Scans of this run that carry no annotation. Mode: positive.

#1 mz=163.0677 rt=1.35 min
'105.0331' '100'
'106.0304' '21'
'139.0154' '18'
'139.0659' '22'
'139.9907' '28'

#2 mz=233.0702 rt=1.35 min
'170.9061' '35'
'192.9786' '39'
'197.0108' '100'
'206.0386' '57'
'209.9403' '49'
'213.9272' '31'
'215.0259' '71'

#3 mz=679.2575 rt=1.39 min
'163.0755' '2'
'197.0043' '2'
'207.8052' '3'
'243.0954' '2'
'303.7274' '2'
'334.0135' '2'
'337.1062' '59'
'338.1105' '8'
'340.9283' '2'
'364.0745' '3'
'364.1703' '4'
'364.2881' '2'
'365.1354' '100'
'365.1872' '2'
'365.2365' '3'
'366.0976' '3'
'366.1370' '28'
'366.1934' '2'
'367.1397' '3'
'391.0950' '2'
'453.9699' '2'
'469.9020' '2'
'499.9411' '3'
'508.9431' '2'
'583.5952' '2'
'586.7266' '4'
'588.4028' '2'
'622.8940' '3'

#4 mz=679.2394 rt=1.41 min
'226.9985' '3'
'228.9103' '2'
'243.0978' '4'
'268.9778' '2'
'276.9709' '3'
'296.9504' '2'
'302.0342' '2'
'337.1053' '43'
'338.1095' '14'
'339.0879' '2'
'340.2344' '2'
'364.9897' '2'
'365.1351' '100'
'366.1437' '21'
'367.1025' '2'
'371.0864' '2'
'383.0619' '4'
'450.1731' '2'
'465.8219' '3'
'522.9457' '2'
'581.4819' '3'
'585.5233' '2'
'588.8569' '2'
'595.4357' '2'
'598.5396' '2'
'607.5812' '2'
'637.5502' '2'
'645.9669' '3'

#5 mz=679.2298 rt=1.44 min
'105.0235' '3'
'160.9883' '2'
'164.8853' '3'
'337.1034' '43'
'338.1018' '7'
'339.1100' '4'
'344.9179' '2'
'364.3436' '2'
'365.1354' '100'
'366.0760' '2'
'366.1384' '19'
'367.0039' '1'
'418.4942' '3'
'422.7440' '1'
'498.8966' '1'
'502.8035' '3'
'514.9348' '2'
'553.1408' '2'
'589.7903' '2'
'627.3575' '3'

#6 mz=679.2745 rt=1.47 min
'223.0558' '3'
'249.0698' '3'
'285.0634' '3'
'337.1030' '77'
'337.1964' '3'
'338.0730' '2'
'338.1093' '13'
'339.1005' '3'
'365.1333' '100'
'366.1029' '5'
'366.1417' '21'
'367.0932' '2'
'367.1361' '5'
'368.1472' '3'
'373.8617' '2'
'373.9171' '3'
'425.8066' '3'
'443.8204' '4'
'447.9661' '3'
'468.0646' '3'
'470.8692' '3'
'497.3224' '3'
'521.4919' '3'
'554.0031' '4'
'556.9874' '4'
'638.7418' '2'
'648.8047' '3'
'670.8744' '4'

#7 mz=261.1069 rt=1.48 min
'98.9773' '47'
'105.0314' '47'
'130.9921' '63'
'160.9442' '67'
'162.9066' '53'
'178.9514' '47'
'196.9173' '42'
'213.9847' '91'
'217.0714' '53'
'225.0377' '70'
'232.9467' '37'
'251.0629' '100'

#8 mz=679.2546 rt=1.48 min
'83.8875' '4'
'332.9693' '2'
'337.1041' '54'
'338.1049' '10'
'339.0195' '2'
'345.2921' '2'
'362.8929' '2'
'365.1371' '100'
'365.8636' '2'
'366.1388' '11'
'367.1403' '5'
'392.0983' '3'
'436.8709' '3'
'438.2109' '3'
'472.7465' '2'
'534.7300' '3'
'554.8325' '2'
'566.1921' '2'
'576.9324' '2'
'581.0436' '2'
'598.9686' '2'
'599.4521' '2'
'604.9347' '2'
'614.4865' '3'
'615.3255' '2'
'637.5367' '3'
'643.4926' '3'
'676.7714' '2'

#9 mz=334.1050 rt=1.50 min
'77.0402' '2'
'105.0334' '12'
'149.0326' '2'
'149.0592' '100'
'150.0640' '15'
'151.0998' '2'
'160.9643' '1'
'179.0005' '6'
'205.0116' '2'
'209.9355' '2'
'215.0239' '2'
'233.0485' '3'
'267.0432' '2'
'273.0640' '2'
'289.0703' '2'
'295.0569' '3'
'295.3545' '3'
'301.0794' '2'
'304.1742' '2'
'307.0858' '1'
'308.8736' '2'
'309.9098' '2'
'313.1128' '2'
'314.9089' '2'
'315.1096' '1'
'330.8921' '2'

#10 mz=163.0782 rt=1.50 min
'105.0323' '100'
'117.0700' '5'
'118.9776' '5'
'119.0546' '7'
'123.0813' '11'
'139.9799' '8'
'163.0755' '93'

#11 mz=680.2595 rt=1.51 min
'101.0880' '2'
'210.0020' '2'
'224.9922' '3'
'275.8833' '2'
'295.0811' '3'
'337.1051' '58'
'338.1095' '17'
'365.0663' '3'
'365.1367' '100'
'366.1394' '15'
'367.1426' '7'
'368.1434' '4'
'371.0764' '2'
'400.4502' '3'
'407.0564' '3'
'410.9764' '4'
'416.8064' '2'
'470.9388' '5'
'522.2042' '3'
'560.7080' '2'
'574.2908' '4'
'579.4629' '3'
'585.5381' '6'
'601.2695' '2'
'629.1268' '3'
'631.0085' '2'
'632.3117' '2'
'634.0645' '4'

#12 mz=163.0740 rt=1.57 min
'105.0337' '31'
'116.9428' '5'
'123.0019' '7'
'123.0788' '4'
'163.0746' '100'

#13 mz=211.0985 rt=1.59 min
'105.0334' '40'
'105.0677' '3'
'109.0949' '5'
'123.0419' '4'
'125.9862' '3'
'135.0817' '5'
'148.9161' '5'
'149.0599' '100'
'150.0645' '10'
'160.9663' '4'
'168.9673' '3'
'196.8534' '5'

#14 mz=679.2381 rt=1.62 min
'253.0145' '3'
'279.1931' '2'
'336.9816' '3'
'337.0602' '4'
'337.1051' '61'
'338.1065' '12'
'348.8912' '2'
'354.8599' '2'
'355.0857' '2'
'365.0696' '4'
'365.1357' '100'
'365.2035' '3'
'366.1362' '24'
'367.1339' '4'
'410.8190' '2'
'473.3553' '2'
'485.6523' '3'
'491.4787' '2'
'510.9519' '2'
'565.8125' '2'
'573.9575' '2'
'576.8266' '2'
'594.6932' '3'
'601.3831' '2'
'604.6144' '2'
'637.9901' '2'
'670.9634' '2'
'675.5914' '2'

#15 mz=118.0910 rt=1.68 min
'98.9034' '100'

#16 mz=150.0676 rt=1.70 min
'91.0545' '6'
'102.9695' '6'
'105.0323' '100'
'106.0344' '22'
'119.0004' '5'
'122.0209' '7'
'128.0105' '8'

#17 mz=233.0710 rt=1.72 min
'105.0131' '26'
'105.0342' '100'
'141.9281' '23'
'151.9760' '24'
'163.0822' '20'
'178.9812' '28'
'186.9116' '23'
'197.0105' '43'
'198.0145' '21'
'209.0650' '99'
'214.9966' '28'
'215.0308' '21'
'216.0359' '23'
'218.0650' '16'
'221.0811' '19'

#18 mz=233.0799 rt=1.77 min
'95.0529' '3'
'100.9900' '2'
'105.0327' '17'
'140.9826' '2'
'148.0500' '3'
'149.0122' '3'
'149.9641' '2'
'160.9920' '2'
'179.0504' '2'
'179.1098' '3'
'181.9647' '2'
'188.1418' '2'
'192.9787' '2'
'197.0073' '4'
'198.0888' '3'
'200.0569' '3'
'208.9478' '3'
'209.0686' '7'
'212.1819' '2'
'215.1671' '2'
'216.1405' '3'
'231.1120' '2'
'233.0770' '100'

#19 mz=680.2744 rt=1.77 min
'105.0322' '2'
'149.0607' '3'
'228.0029' '2'
'285.0611' '3'
'286.2611' '3'
'298.8273' '3'
'308.7965' '4'
'337.1061' '53'
'338.1092' '7'
'338.3752' '3'
'345.0485' '3'
'361.0760' '2'
'365.0529' '3'
'365.1355' '100'
'366.1430' '18'
'367.1428' '2'
'368.7238' '2'
'369.1499' '3'
'389.0995' '3'
'414.9830' '2'
'441.0967' '3'
'511.9803' '3'
'532.4236' '2'
'545.5964' '3'
'586.8578' '3'
'602.0399' '3'
'620.0910' '3'
'623.2111' '4'

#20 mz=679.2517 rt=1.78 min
'179.0023' '2'
'246.9051' '2'
'330.9589' '2'
'337.0282' '2'
'337.1053' '59'
'338.0081' '2'
'338.1090' '12'
'364.9034' '3'
'365.0718' '2'
'365.1353' '100'
'366.1420' '16'
'367.1497' '2'
'377.0085' '2'
'378.7774' '2'
'397.0109' '2'
'403.9835' '2'
'454.4565' '2'
'457.0072' '2'
'471.8231' '2'
'472.0480' '2'
'522.9908' '2'
'554.9161' '2'
'560.1152' '2'
'593.7928' '2'
'593.8612' '2'
'624.0494' '2'
'637.5522' '3'
'663.3501' '2'

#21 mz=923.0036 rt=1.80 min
'175.9872' '5'
'229.9237' '6'
'232.9242' '6'
'247.9322' '22'
'248.9189' '5'
'250.9112' '9'
'254.9738' '4'
'256.9723' '5'
'299.9311' '7'
'319.9352' '8'
'320.9126' '5'
'321.9271' '7'
'341.9479' '6'
'431.9510' '4'
'433.9467' '4'
'453.9525' '12'
'454.9345' '4'
'545.9559' '7'
'565.9650' '26'
'655.9783' '4'
'657.9732' '7'
'675.9834' '6'
'677.9772' '47'
'678.9797' '6'
'789.9891' '67'
'790.9932' '9'
'807.9984' '6'
'923.0119' '100'

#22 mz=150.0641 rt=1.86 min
'88.0115' '6'
'95.0410' '10'
'105.0335' '100'
'107.0379' '7'
'108.9156' '8'
'122.0170' '13'
'132.0028' '15'
'140.0327' '11'
'150.0643' '58'

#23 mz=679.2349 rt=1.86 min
'131.0054' '2'
'150.0540' '2'
'192.1568' '2'
'220.8654' '1'
'223.1008' '1'
'331.1877' '2'
'337.1058' '48'
'337.3193' '1'
'338.1073' '6'
'356.1274' '2'
'365.0623' '3'
'365.1373' '100'
'366.1392' '26'
'368.1466' '4'
'376.9510' '2'
'385.9305' '2'
'407.0234' '2'
'411.0785' '1'
'456.6667' '1'
'467.0613' '1'
'482.1895' '1'
'482.4885' '1'
'517.7984' '2'
'538.9992' '2'
'595.0730' '1'
'610.9066' '1'
'652.9984' '2'
'654.0004' '2'

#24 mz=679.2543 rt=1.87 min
'105.0348' '2'
'189.0039' '2'
'210.9001' '2'
'212.8749' '4'
'302.8006' '2'
'335.0972' '1'
'337.0076' '4'
'337.1043' '44'
'338.0523' '2'
'338.1078' '5'
'363.0674' '2'
'365.0206' '2'
'365.1354' '100'
'366.1407' '30'
'367.1435' '2'
'370.4358' '3'
'380.4638' '2'
'457.9481' '2'
'462.0443' '1'
'500.0881' '2'
'506.7337' '2'
'529.0040' '2'
'530.9759' '3'
'550.4493' '2'
'578.4410' '2'
'590.8669' '2'
'638.0264' '1'
'638.4402' '3'

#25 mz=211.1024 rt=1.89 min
'105.0331' '48'
'106.0348' '6'
'109.0963' '6'
'123.0448' '7'
'130.9637' '9'
'133.0279' '8'
'149.0400' '12'
'149.0606' '100'
'150.0605' '13'
'153.0882' '6'
'157.0314' '8'
'162.0054' '5'
'168.9896' '4'
'173.0469' '5'
'187.2265' '6'
'188.9226' '6'
'192.0978' '5'

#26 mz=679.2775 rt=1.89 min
'134.9583' '3'
'149.0551' '2'
'226.9842' '2'
'232.9432' '2'
'267.0518' '3'
'285.0592' '2'
'302.0345' '3'
'303.0384' '2'
'336.9265' '2'
'337.1043' '50'
'338.1152' '7'
'339.1060' '6'
'348.9822' '2'
'365.0479' '2'
'365.1353' '100'
'366.1441' '17'
'367.1344' '2'
'375.0640' '2'
'386.8883' '2'
'409.4157' '2'
'492.9391' '2'
'493.1242' '2'
'508.1533' '2'
'522.8896' '2'
'563.3745' '4'
'648.8752' '2'
'665.3918' '2'
'667.6708' '2'

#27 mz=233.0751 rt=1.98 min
'105.0328' '12'
'107.0838' '4'
'163.0725' '4'
'170.9203' '2'
'182.0104' '3'
'191.0106' '6'
'192.9718' '3'
'197.0129' '3'
'205.0314' '3'
'207.0612' '5'
'209.0642' '8'
'214.9418' '3'
'215.0238' '4'
'216.0311' '3'
'228.9870' '3'
'233.0762' '100'

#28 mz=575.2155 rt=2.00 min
'210.8563' '9'
'217.0801' '11'
'233.0779' '8'
'261.1129' '25'
'262.1079' '9'
'262.1316' '14'
'265.1412' '8'
'304.9299' '9'
'305.8758' '14'
'315.1386' '13'
'332.8849' '9'
'337.1062' '60'
'337.9454' '10'
'365.1350' '100'
'366.1394' '26'
'419.0706' '12'
'423.7314' '10'
'428.2541' '9'
'451.0345' '9'
'460.5178' '8'
'472.7563' '8'
'474.9709' '10'
'483.5457' '10'
'489.0168' '11'
'494.9872' '8'
'524.3553' '12'
'528.4871' '16'
'543.4830' '11'

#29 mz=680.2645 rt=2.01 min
'105.0338' '2'
'132.9895' '2'
'223.0566' '3'
'243.7483' '3'
'304.8667' '3'
'334.0909' '2'
'337.1056' '47'
'338.1065' '8'
'364.7757' '2'
'365.1368' '100'
'366.1370' '21'
'368.1378' '2'
'385.1909' '2'
'386.8984' '2'
'417.8017' '2'
'420.0386' '3'
'427.7988' '2'
'443.8824' '2'
'449.0806' '2'
'459.9919' '2'
'502.7810' '4'
'510.0505' '2'
'510.4222' '3'
'514.3424' '2'
'564.9979' '2'
'579.9505' '2'
'648.5428' '3'
'657.0665' '2'

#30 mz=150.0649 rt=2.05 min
'105.0061' '6'
'105.0341' '100'
'106.0383' '5'
'150.0616' '77'

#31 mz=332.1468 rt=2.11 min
'89.0570' '2'
'95.0510' '2'
'101.8839' '2'
'105.0321' '17'
'121.0280' '1'
'133.0833' '1'
'149.0594' '100'
'149.0879' '2'
'150.0352' '2'
'150.0605' '11'
'151.0978' '2'
'160.9890' '3'
'179.0012' '1'
'193.0720' '1'
'197.0122' '1'
'215.0195' '1'
'228.1607' '2'
'244.0823' '2'
'265.9067' '2'
'266.8724' '1'
'267.0558' '1'
'270.9265' '2'
'282.0801' '2'
'284.9109' '1'
'289.9718' '1'
'291.1454' '3'
'302.9762' '2'
'312.3632' '3'

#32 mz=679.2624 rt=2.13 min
'149.0569' '2'
'192.9787' '3'
'223.0565' '2'
'239.9818' '2'
'244.9413' '3'
'274.9157' '2'
'285.9897' '3'
'289.0500' '2'
'290.8638' '2'
'337.1067' '52'
'338.1082' '15'
'339.1020' '2'
'352.8473' '3'
'365.1375' '100'
'366.1393' '19'
'367.1246' '3'
'367.1605' '3'
'396.9503' '2'
'408.7687' '2'
'418.9148' '2'
'441.4599' '3'
'461.1847' '2'
'470.0043' '2'
'485.0611' '2'
'518.8945' '2'
'529.9401' '2'
'618.8103' '3'
'641.9949' '2'

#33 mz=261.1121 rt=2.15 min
'109.0986' '6'
'148.0705' '6'
'166.0141' '8'
'192.0066' '5'
'194.9996' '5'
'196.9961' '5'
'209.1491' '6'
'224.0433' '6'
'224.9489' '7'
'227.1624' '7'
'235.0869' '7'
'236.9773' '5'
'244.1518' '8'
'253.9798' '6'
'256.9498' '5'
'261.1093' '100'

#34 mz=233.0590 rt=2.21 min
'105.0310' '100'
'117.9885' '47'
'145.9631' '37'
'160.9920' '61'
'163.0716' '34'
'168.9697' '58'
'179.0018' '34'
'189.0419' '27'
'192.0638' '41'
'192.9857' '64'
'197.0036' '41'
'198.0174' '27'
'209.0615' '95'
'210.9964' '32'
'215.0198' '32'
'219.8813' '54'

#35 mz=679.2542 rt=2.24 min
'149.0422' '2'
'149.0640' '3'
'160.9896' '2'
'167.9429' '2'
'255.1132' '3'
'267.0509' '3'
'319.7662' '2'
'337.1028' '40'
'338.1111' '9'
'339.1133' '2'
'365.0653' '2'
'365.1364' '100'
'366.0668' '2'
'366.1360' '26'
'366.8180' '2'
'367.1482' '4'
'415.0180' '2'
'424.2850' '2'
'482.2257' '3'
'490.0332' '2'
'495.5468' '2'
'506.2548' '2'
'551.9975' '2'
'565.8627' '2'
'576.0698' '2'
'592.0191' '3'
'637.5494' '2'
'646.4783' '2'

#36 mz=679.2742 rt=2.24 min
'149.0570' '2'
'192.7824' '2'
'282.9070' '2'
'327.0448' '2'
'336.1465' '2'
'337.1054' '38'
'338.1075' '7'
'339.1029' '2'
'357.0728' '3'
'365.0492' '4'
'365.1370' '100'
'366.1375' '19'
'367.1383' '3'
'392.8430' '2'
'400.9725' '2'
'416.4417' '2'
'431.9883' '2'
'472.9366' '2'
'473.4494' '2'
'480.9196' '3'
'481.0987' '2'
'489.0240' '2'
'496.0164' '2'
'503.9635' '2'
'561.1323' '3'
'586.9133' '3'
'608.8853' '2'
'638.5422' '2'

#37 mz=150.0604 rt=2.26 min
'84.9585' '7'
'96.0509' '7'
'104.0078' '7'
'105.0343' '100'
'106.0169' '5'
'106.0353' '8'
'121.0595' '6'
'121.9884' '9'
'131.9997' '7'
'137.0566' '10'
'141.9511' '9'

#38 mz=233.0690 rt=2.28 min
'157.0560' '26'
'168.9264' '16'
'176.9976' '17'
'178.9990' '39'
'187.0064' '20'
'193.0308' '16'
'206.9576' '19'
'209.0670' '100'
'210.0559' '26'
'214.0927' '20'
'215.0242' '66'
'218.0767' '24'
'219.1026' '29'

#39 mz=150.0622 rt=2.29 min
'89.0601' '6'
'95.0486' '10'
'104.0107' '7'
'105.0329' '100'
'122.0169' '10'
'127.0328' '10'
'144.9624' '6'
'146.0307' '11'
'150.0653' '58'

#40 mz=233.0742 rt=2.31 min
'105.0324' '11'
'168.9454' '6'
'176.9776' '4'
'180.0001' '3'
'192.9411' '5'
'207.0508' '6'
'209.0661' '4'
'210.9994' '6'
'215.0226' '12'
'216.0023' '4'
'218.0718' '6'
'233.0773' '100'

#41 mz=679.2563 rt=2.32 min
'147.0824' '1'
'164.0755' '2'
'192.9306' '2'
'206.9187' '2'
'237.0206' '2'
'252.1343' '2'
'253.0101' '2'
'303.0244' '2'
'337.1050' '57'
'338.1023' '5'
'364.0891' '2'
'365.0787' '4'
'365.1360' '100'
'366.1399' '25'
'367.1548' '3'
'368.1479' '2'
'368.8881' '2'
'406.8420' '2'
'407.7591' '3'
'494.9503' '2'
'502.9132' '2'
'504.9556' '2'
'507.0185' '3'
'525.0962' '2'
'652.0464' '2'
'658.9109' '2'
'659.7735' '2'
'677.1945' '2'

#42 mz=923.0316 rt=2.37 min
'185.9482' '8'
'229.9213' '11'
'236.9597' '11'
'245.9377' '13'
'246.9183' '6'
'247.9328' '43'
'250.9131' '17'
'291.9376' '9'
'317.9436' '6'
'319.9327' '10'
'321.9300' '39'
'339.9387' '8'
'341.9359' '11'
'433.9363' '10'
'451.9543' '16'
'453.9514' '20'
'454.9389' '7'
'472.9472' '6'
'543.9602' '7'
'545.9562' '13'
'565.9621' '31'
'566.9584' '8'
'657.9699' '12'
'677.9736' '58'
'678.9730' '17'
'789.9902' '100'
'790.9952' '11'
'807.9961' '7'

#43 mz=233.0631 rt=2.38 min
'95.0494' '15'
'105.0311' '23'
'106.0364' '24'
'158.9717' '17'
'160.9938' '28'
'197.0084' '26'
'205.0582' '17'
'209.0658' '100'
'209.9465' '16'
'215.0256' '81'

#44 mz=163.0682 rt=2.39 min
'105.0327' '100'
'118.9974' '15'
'126.9613' '9'
'127.0769' '13'
'135.9435' '13'
'137.0122' '11'
'139.9843' '24'
'140.0065' '12'

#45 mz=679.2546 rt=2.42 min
'105.0342' '3'
'215.0235' '2'
'241.2663' '3'
'271.0333' '3'
'307.3105' '2'
'311.0626' '2'
'337.1018' '52'
'338.1071' '7'
'339.0996' '3'
'345.1388' '2'
'349.1691' '2'
'349.9655' '2'
'365.1357' '100'
'366.0945' '4'
'366.1393' '18'
'367.1198' '4'
'393.7377' '2'
'400.0838' '2'
'471.0959' '3'
'510.9844' '2'
'514.7020' '2'
'514.8514' '2'
'523.2934' '2'
'571.1214' '2'
'577.9955' '2'
'587.8818' '2'
'616.7111' '2'
'637.5521' '3'

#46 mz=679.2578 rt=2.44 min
'105.0304' '2'
'180.0105' '2'
'267.0518' '2'
'290.8730' '2'
'310.8626' '2'
'313.0449' '1'
'315.3791' '2'
'317.3126' '2'
'337.1034' '60'
'338.1065' '11'
'339.1137' '1'
'340.1512' '2'
'362.8420' '1'
'364.0800' '2'
'365.1370' '100'
'365.2915' '2'
'366.1394' '23'
'367.1385' '4'
'368.1374' '2'
'371.0825' '1'
'400.6980' '2'
'411.9135' '3'
'431.2581' '2'
'514.9010' '2'
'546.0065' '2'
'573.9458' '2'
'610.5671' '2'
'632.4891' '2'

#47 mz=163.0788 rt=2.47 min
'77.0399' '7'
'105.0314' '39'
'117.9717' '6'
'139.0316' '9'
'139.9810' '4'
'145.0132' '10'
'152.0400' '7'
'163.0761' '100'

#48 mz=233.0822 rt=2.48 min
'100.0747' '2'
'105.0327' '5'
'106.0355' '2'
'147.0681' '2'
'151.0015' '1'
'154.0594' '2'
'160.9898' '2'
'162.0072' '2'
'179.0019' '2'
'187.0068' '1'
'193.0085' '2'
'202.0643' '4'
'206.9385' '2'
'209.0340' '3'
'209.0673' '11'
'211.9869' '2'
'215.0162' '1'
'218.0639' '4'
'220.0856' '1'
'225.9919' '1'
'233.0787' '100'

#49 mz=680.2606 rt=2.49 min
'149.0585' '2'
'163.0747' '2'
'198.9216' '2'
'284.2868' '1'
'312.9086' '1'
'321.9285' '1'
'336.9997' '2'
'337.1049' '61'
'338.1079' '10'
'363.0440' '1'
'364.7886' '2'
'365.0739' '3'
'365.1371' '100'
'366.0979' '4'
'366.1408' '18'
'367.1342' '3'
'369.3143' '1'
'413.8820' '2'
'416.0629' '2'
'466.0262' '1'
'509.0974' '2'
'530.0311' '2'
'532.9568' '2'
'536.0947' '1'
'539.4990' '2'
'573.2169' '2'
'601.0923' '1'
'661.1548' '2'

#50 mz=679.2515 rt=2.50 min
'179.0000' '1'
'226.0735' '2'
'257.8384' '1'
'316.9969' '1'
'333.1446' '1'
'337.0447' '2'
'337.1043' '45'
'338.1035' '10'
'365.1359' '100'
'366.1375' '21'
'366.2246' '1'
'367.1436' '6'
'373.0786' '1'
'378.3474' '1'
'431.8986' '2'
'454.9706' '1'
'492.0729' '2'
'493.9317' '1'
'502.4888' '1'
'520.8444' '1'
'532.9728' '1'
'554.2155' '1'
'563.5057' '1'
'592.7345' '1'
'595.4976' '2'
'620.4660' '2'
'620.5060' '1'
'624.6426' '1'

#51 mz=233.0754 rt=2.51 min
'105.0309' '12'
'163.0065' '5'
'172.1681' '3'
'174.9957' '3'
'175.8425' '3'
'197.0111' '6'
'202.0549' '5'
'209.0621' '16'
'215.0311' '5'
'221.0810' '5'
'233.0788' '100'

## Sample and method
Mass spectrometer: maXis
Run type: blank
Dataset: Danone fermentation study
